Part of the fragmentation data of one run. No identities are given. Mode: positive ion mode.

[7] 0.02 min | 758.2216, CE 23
503.1072 69
429.0884 70
415.0363 42
359.0280 34
355.0696 40
299.0616 100
281.0508 45
239.0950 20
221.0849 20
167.0557 13

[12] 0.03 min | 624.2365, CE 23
312.5758 100
270.4648 79
224.7201 84
193.6869 81

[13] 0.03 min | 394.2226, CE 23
213.1867 97
132.0937 94
105.8990 86
88.9940 100

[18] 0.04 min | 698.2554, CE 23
528.6046 43
471.5645 36
369.1209 100
333.1844 40
299.0608 40
295.1032 74
275.1410 39
258.3199 47
239.0951 40

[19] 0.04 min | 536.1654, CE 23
503.1115 39
415.0375 36
328.3166 27
299.0621 100
281.0511 39
260.2029 28
145.0466 26
83.8945 24
56.9922 27

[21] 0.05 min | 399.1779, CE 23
399.1780 100
331.8782 3
183.0933 3
164.0494 4
82.0353 3
57.9489 3
57.0617 3

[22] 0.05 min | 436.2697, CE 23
350.9850 100
301.7274 92
154.0303 92
112.0743 81
69.9829 84
55.9969 89
50.0462 78

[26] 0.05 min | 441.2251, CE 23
441.2247 100
266.2651 5
222.1302 5
143.1356 5
138.0973 5
131.8336 5
101.8882 6
70.8829 6

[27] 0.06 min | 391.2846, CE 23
204.2343 62
117.7056 61
102.6597 62
101.1760 62
91.3051 62
90.8479 64
88.9781 100

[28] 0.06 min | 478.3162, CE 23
474.6690 100
398.6528 89
334.3403 80
241.8535 80
161.9683 90
104.9682 81

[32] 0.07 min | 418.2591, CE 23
407.6194 99
360.5131 89
317.0632 89
188.9348 100
179.6197 87
165.7804 96
67.3968 98
66.5470 91
61.9043 87
59.5991 90

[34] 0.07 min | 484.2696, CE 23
484.2732 100
364.5994 80
284.5204 92
222.6012 83
122.5100 78
105.0077 77
79.4164 77
62.0449 72
54.3480 71

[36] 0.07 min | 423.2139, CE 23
423.2142 100
374.3336 11
192.8217 11
187.8326 10
186.0446 10
68.0537 9

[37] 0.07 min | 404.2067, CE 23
222.8846 71
150.8834 61
105.1191 62
88.9781 100
56.0095 68

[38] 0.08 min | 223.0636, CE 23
223.0637 100
131.8208 12
107.6489 10
104.8508 12
97.2034 11
83.0102 13
70.3282 14

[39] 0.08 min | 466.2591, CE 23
355.0378 100
289.3562 95
97.1165 90
86.1114 83
82.0779 94
54.9462 96

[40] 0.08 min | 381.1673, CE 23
381.1668 100
205.2514 8
174.8994 9
151.9139 8
101.9618 8
96.0387 9
90.0818 7

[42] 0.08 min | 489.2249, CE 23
489.2258 100
469.8794 8
418.9941 12
366.8294 8
314.2360 9
144.9984 10
107.9150 8
56.9420 8

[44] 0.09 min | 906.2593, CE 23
663.6678 42
378.8967 40
210.9159 43
202.0658 100

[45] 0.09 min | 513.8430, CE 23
458.1839 84
450.2285 79
174.1821 100
144.0368 88
140.9570 82
79.8802 78

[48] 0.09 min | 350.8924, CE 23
310.4839 45
282.9050 65
202.0657 100
167.2645 44
116.4979 43
93.6634 45
89.2202 41
77.5607 50
69.4643 41
62.6308 41

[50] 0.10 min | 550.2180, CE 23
432.8393 97
429.0873 87
167.3514 88
104.6794 100
85.6902 89
77.3819 88

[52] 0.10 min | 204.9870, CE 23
204.9870 100
202.0657 32
139.9946 14
131.1123 13
88.9782 17
63.8857 15

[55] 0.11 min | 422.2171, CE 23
339.2854 100
311.7259 94
293.9572 90
119.1111 91
81.8847 98
77.0959 87

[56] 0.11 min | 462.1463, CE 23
275.1624 97
268.0845 90
250.0766 90
146.8587 100
114.9559 95
87.9499 93
52.9954 89

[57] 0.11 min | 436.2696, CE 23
323.3839 91
300.0374 81
298.1281 85
273.3130 80
262.0509 94
71.9678 100

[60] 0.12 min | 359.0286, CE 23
169.9522 91
86.1522 90
76.8528 100
76.1266 86
73.8354 93
64.5954 91
60.0356 92

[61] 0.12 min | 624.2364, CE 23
543.6096 61
335.9622 58
245.9389 65
202.0892 100
179.0795 69
133.8762 67
123.9645 56
112.0657 60

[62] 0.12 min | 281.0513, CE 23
281.0515 100
119.1306 39
110.9242 34
59.9751 40

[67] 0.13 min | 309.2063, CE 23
218.4986 91
149.4765 94
96.6716 81
93.3837 94
88.6169 88
85.3437 89
72.7717 76
59.7447 88
57.0507 100
54.8593 82

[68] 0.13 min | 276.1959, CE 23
276.1966 49
234.1861 33
231.7531 21
203.0850 100
168.0257 22
92.0141 19
79.9593 20
58.0350 20

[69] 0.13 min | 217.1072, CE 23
217.1067 100
155.9141 18
155.0703 21
89.0097 20
64.9611 20
57.0044 22
52.9629 19

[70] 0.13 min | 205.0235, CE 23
205.0235 100
88.9783 18
86.9514 15
84.9600 18

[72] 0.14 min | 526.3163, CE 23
486.3602 54
369.9454 46
202.0657 100
134.9318 54
123.9777 48
61.0694 46

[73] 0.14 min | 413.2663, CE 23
413.2667 100
195.1255 16
159.2062 20
60.0719 19

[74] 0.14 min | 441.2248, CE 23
404.7496 85
234.4368 84
148.4469 84
147.4044 83
103.7917 88
93.3028 86
71.5900 85
62.4674 100
60.2574 88
59.7913 84

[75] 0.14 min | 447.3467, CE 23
134.9305 82
101.8224 91
91.5239 83
75.4651 91
65.1109 100
55.2029 86
52.0087 86
51.8839 84

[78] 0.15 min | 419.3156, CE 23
382.2426 74
336.1325 76
335.9717 100
303.8627 77
295.7229 74
232.1133 85
224.9246 89
146.0657 85
142.0861 77
61.9495 86

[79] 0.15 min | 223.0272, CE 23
221.0057 91
160.9796 100
83.9723 85

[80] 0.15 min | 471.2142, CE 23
471.2140 100
374.7520 30
294.2126 26
186.8028 26
175.0334 32
118.8800 28
67.8899 31

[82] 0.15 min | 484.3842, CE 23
398.1135 19
275.1434 17
241.8420 18
203.0854 100
202.0656 35
63.9495 20
54.0040 17

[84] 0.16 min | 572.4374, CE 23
447.8120 89
251.7166 100
104.0401 94
97.9182 93

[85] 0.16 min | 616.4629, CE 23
325.8686 78
306.1846 71
293.7589 74
223.8065 100
152.1810 73
125.8790 73
69.0279 83

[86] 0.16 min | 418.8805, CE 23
392.8317 47
206.0820 50
202.0658 100
57.8882 47
52.9688 50

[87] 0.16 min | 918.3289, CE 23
501.5528 86
394.2710 88
314.8785 85
214.0903 100

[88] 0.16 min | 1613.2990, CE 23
1423.1655 63
1299.9993 59
1289.2146 54
898.9510 60
548.7285 52
427.0591 60
202.0891 100
202.0658 98
157.1134 55

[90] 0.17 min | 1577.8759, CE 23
1501.7219 100
758.6008 100
568.1678 88
377.1964 82
355.1686 79
280.5427 91
274.0601 92
248.3157 88
234.3396 79
218.2112 80

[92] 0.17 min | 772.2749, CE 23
720.2374 52
660.7699 62
624.5255 51
369.1223 83
312.7333 53
219.9245 53
202.0887 100
162.0304 54

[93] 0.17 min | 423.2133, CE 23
210.8893 100
174.2217 93
154.1421 93
110.9250 96
109.0873 97
59.9623 86

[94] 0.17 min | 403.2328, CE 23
252.2801 58
202.0891 100
123.0056 46
100.1296 49
79.9373 48

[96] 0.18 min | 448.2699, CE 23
430.1508 93
389.8941 88
278.8102 90
199.8099 84
161.8506 100
124.8399 77
97.0867 95

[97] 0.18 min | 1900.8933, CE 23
514.4550 90
503.7735 90
404.1141 87
374.9058 98
325.7818 94
253.5993 100
235.9224 85
190.1915 95

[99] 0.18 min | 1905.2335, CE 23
1586.0281 99
1202.9500 98
1086.3351 92
873.1700 99
851.7559 100
564.4229 90
460.9465 90
429.1682 91
280.9521 91
203.0713 93

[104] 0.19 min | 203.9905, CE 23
203.9904 100
199.8347 15
198.0579 15
80.8941 15

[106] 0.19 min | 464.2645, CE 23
414.0777 92
283.2200 84
111.0312 100
87.0419 91
55.9214 90

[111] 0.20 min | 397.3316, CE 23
397.3313 100
193.0771 50
140.9992 57
100.0854 63
53.9318 58

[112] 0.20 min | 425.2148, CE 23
425.2162 100
277.0785 38
246.7800 37
202.0657 65

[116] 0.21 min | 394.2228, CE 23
197.0218 77
191.9418 74
88.9783 100

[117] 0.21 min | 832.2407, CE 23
503.1069 12
424.3972 11
415.0365 14
359.0294 14
355.0699 100
299.9013 11
299.0618 26
281.0522 21
221.0851 16
202.0890 16

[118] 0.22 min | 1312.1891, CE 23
1074.9005 100
325.6932 68
321.2439 64
303.1759 72
266.1658 70

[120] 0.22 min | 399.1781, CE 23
399.1776 100
327.2375 3
230.2650 3
230.2489 3
142.0499 3
54.0620 3

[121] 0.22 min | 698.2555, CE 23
672.3987 27
385.1315 26
369.1220 54
355.2937 25
295.1035 100
265.1133 28
239.0949 43
202.0658 47
122.1436 25

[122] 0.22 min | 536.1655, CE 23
503.2657 34
415.0363 55
299.0616 100
281.0511 45
278.3279 31
109.1216 32
105.1157 32

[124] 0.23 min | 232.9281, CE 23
233.1900 22
233.1533 18
233.0542 100
232.9285 19

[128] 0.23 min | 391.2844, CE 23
168.5191 92
161.7497 91
138.2869 100
134.0184 96
105.1647 86
88.2674 98
73.5043 99
64.1322 90
57.8483 96

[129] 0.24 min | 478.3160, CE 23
349.5755 92
346.0518 96
331.2914 99
156.8525 95
133.5105 98
70.2458 88
68.3401 90
65.8285 100
51.4475 84

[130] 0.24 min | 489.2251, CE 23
334.8340 52
212.1202 48
207.1459 47
202.0892 100
202.0658 99
93.9039 50
64.9940 50

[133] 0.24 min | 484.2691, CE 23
484.2724 85
388.0858 60
241.1774 49
202.0657 100
160.8848 50
146.8708 54

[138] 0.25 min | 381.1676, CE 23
381.1673 100
222.0885 6
177.8149 6
128.8676 5
97.1136 7

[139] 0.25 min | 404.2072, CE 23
342.5100 93
186.2746 95
164.7717 90
118.0869 87
107.2221 100
101.4166 97
93.5482 97
71.4113 89
64.0614 86
57.1163 83

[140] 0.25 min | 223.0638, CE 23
223.0639 100
218.0408 20
119.9609 15
118.0378 14

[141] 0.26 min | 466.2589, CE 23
387.9642 74
258.3223 77
160.0933 100
84.9377 99

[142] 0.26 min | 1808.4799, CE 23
1636.9169 100
1573.5370 87
1482.5817 80
994.2230 92
887.2057 90
651.4714 79
305.9644 80
188.4784 75
172.1845 79
160.4910 86

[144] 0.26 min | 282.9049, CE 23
237.8416 49
202.0658 100
174.8938 49
126.0115 49
104.8496 44

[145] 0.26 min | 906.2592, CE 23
429.0892 100
419.9460 30
380.9586 35
355.0703 38
299.0604 31
145.8589 29

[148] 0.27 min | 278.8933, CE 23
244.9442 16
206.1171 15
203.0849 100
193.8780 16
144.0453 14
108.0732 14

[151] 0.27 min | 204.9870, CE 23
204.9868 100
178.9094 11
131.0744 10
104.8566 12
89.0417 11
88.9782 13
85.0400 11
74.0862 11

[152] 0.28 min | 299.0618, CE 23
299.0621 100
202.0656 82

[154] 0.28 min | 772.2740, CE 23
709.8843 100
569.1381 79
441.8788 86
125.9068 91
107.9673 69
105.8772 83

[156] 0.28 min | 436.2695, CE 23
421.7110 98
408.4947 89
407.4620 89
322.6699 95
130.1354 100
54.0107 92

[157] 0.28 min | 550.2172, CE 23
402.2531 78
398.9666 90
340.0462 88
188.9707 91
115.0577 96
70.9037 100
70.0885 78
67.0406 80

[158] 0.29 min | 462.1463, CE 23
350.4482 88
159.4191 100
153.7432 90
131.2980 95
103.6958 100
90.1513 93
77.1615 96
67.5936 91
65.2089 98
60.2438 88

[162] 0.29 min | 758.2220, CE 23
503.1075 40
429.0884 51
415.0368 30
359.0287 33
355.0695 39
299.0616 100
281.0507 30
239.0946 21
225.0431 9
221.0848 13

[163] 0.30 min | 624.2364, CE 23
348.6852 63
248.8118 79
221.0847 100
204.1701 69
177.9133 72
105.0575 67

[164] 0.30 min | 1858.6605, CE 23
1393.2391 100
1219.3748 88
1191.5319 87
1027.8425 91
961.6185 93
873.0687 82
309.6610 79

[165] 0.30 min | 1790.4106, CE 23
1272.9938 59
880.3304 58
512.6097 63
295.3623 63
247.3090 54
202.0890 100
202.0660 88
180.2484 50
163.3404 72

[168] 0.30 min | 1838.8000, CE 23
959.8166 91
359.1120 84
356.2531 75
227.3935 73
164.4149 100

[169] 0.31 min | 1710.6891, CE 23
1375.6349 92
1123.5699 96
858.4050 94
848.9985 90
751.9584 100
605.4194 91
350.5742 88
264.9498 93
238.7428 90
156.0869 92

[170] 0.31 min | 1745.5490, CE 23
1246.2625 94
1091.7515 76
315.0842 70
206.4517 62
202.0891 100
192.8053 77

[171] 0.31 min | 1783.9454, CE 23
623.1505 64
526.6595 67
397.5398 72
339.0789 67
290.8384 68
289.2871 65
252.9410 66
230.1835 65
215.3514 67
202.0891 100

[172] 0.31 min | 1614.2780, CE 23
997.8967 96
678.0726 100
624.5170 81

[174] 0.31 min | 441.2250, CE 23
441.2249 100
400.2310 4
375.7858 4
329.1681 4
267.3252 4
211.8125 4
140.9227 5

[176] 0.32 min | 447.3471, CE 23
429.1475 73
360.9670 78
202.0658 100
137.1160 76
125.0801 71
95.0854 71

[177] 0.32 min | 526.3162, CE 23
504.2433 98
463.1892 88
443.5202 88
345.3334 81
317.6920 86
306.2924 100
294.7852 84
199.8501 95
144.0199 100

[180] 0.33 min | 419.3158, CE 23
360.0938 86
266.8969 92
151.1017 83
88.9782 100
82.8744 94
73.8913 84

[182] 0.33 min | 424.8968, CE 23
280.9279 98
79.9249 89
73.9068 100

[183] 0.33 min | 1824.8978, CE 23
1137.2341 100
331.3257 93
270.0331 100
179.0212 81
175.1632 86

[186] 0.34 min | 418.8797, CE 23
238.1545 91
204.3201 95
183.4753 94
159.7573 95
106.9508 100
97.7394 92
85.7192 95
73.7885 92
53.1163 95

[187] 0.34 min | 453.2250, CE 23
453.2245 100
194.1788 34
155.9886 34
130.1272 29
75.1045 37
64.9622 29

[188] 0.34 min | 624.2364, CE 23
277.5727 65
236.0023 55
212.3625 57
208.3562 58
202.0891 100
107.4871 59
101.4678 50
84.4760 53
81.2360 63
72.4126 53

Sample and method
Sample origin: Homo sapiens
Mass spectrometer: Thermo Orbitrap Exploris 240
Time: 24 hours post infection
Strain: HFF-hTERT fibroblasts
Material: cultured fibroblast cells
Treatment: mock infection
Run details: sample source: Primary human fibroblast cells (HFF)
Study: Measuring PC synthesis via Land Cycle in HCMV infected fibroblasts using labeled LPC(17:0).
